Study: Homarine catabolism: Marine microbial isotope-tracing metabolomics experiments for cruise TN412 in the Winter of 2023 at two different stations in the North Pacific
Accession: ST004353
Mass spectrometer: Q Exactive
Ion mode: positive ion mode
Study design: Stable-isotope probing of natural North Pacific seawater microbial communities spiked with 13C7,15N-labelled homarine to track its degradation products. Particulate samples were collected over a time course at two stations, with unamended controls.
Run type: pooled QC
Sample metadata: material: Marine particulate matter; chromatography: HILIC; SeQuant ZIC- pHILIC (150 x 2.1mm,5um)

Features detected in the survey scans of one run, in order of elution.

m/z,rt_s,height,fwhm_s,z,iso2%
287.932,683,1.6e5,6,1,-
142.007,683,1.4e5,17,-,-
117.991,683,9.3e4,9,-,-
186.028,683,7.6e4,9,-,-
101.978,683,7.3e4,10,-,-
145.001,683,6.4e4,12,-,-
293.924,683,6.3e4,5,-,-
383.853,683,4.7e4,4,-,-
264.917,683,3.4e4,4,-,-
119.988,683,3.4e4,17,-,-
289.929,684,2.6e5,6,1,70
113.110,684,1.0e5,8,-,-
265.930,684,7.7e4,4,-,-
294.885,684,6.9e4,4,-,-
144.004,684,5.8e4,9,-,-
102.055,684,5.3e4,8,-,-
101.108,684,5.2e4,31,-,-
263.933,684,4.9e4,7,-,-
277.953,684,4.8e4,6,-,-
296.882,684,4.8e4,4,-,-
292.888,684,4.5e4,4,-,-
268.911,684,3.2e4,6,-,-
347.145,685,1.1e5,14,-,-
256.988,685,9.9e4,4,-,-
257.989,685,8.9e4,4,-,-
216.963,685,8.5e4,4,-,-
218.960,685,8.2e4,4,-,-
259.987,685,6.9e4,4,-,-
250.129,685,5.3e4,10,-,-
130.086,685,4.8e4,15,-,-
158.081,685,3.8e4,23,-,-
236.113,685,3.2e4,35,-,-
112.421,685,3.0e4,44,-,-
120.066,686,2.1e5,9,-,-
200.994,686,2.0e5,5,-,-
180.105,686,9.0e4,7,-,-
199.998,686,8.9e4,4,-,-
157.971,686,8.8e4,5,-,-
95.050,686,7.5e4,18,-,-
60.058,686,5.1e4,25,-,-
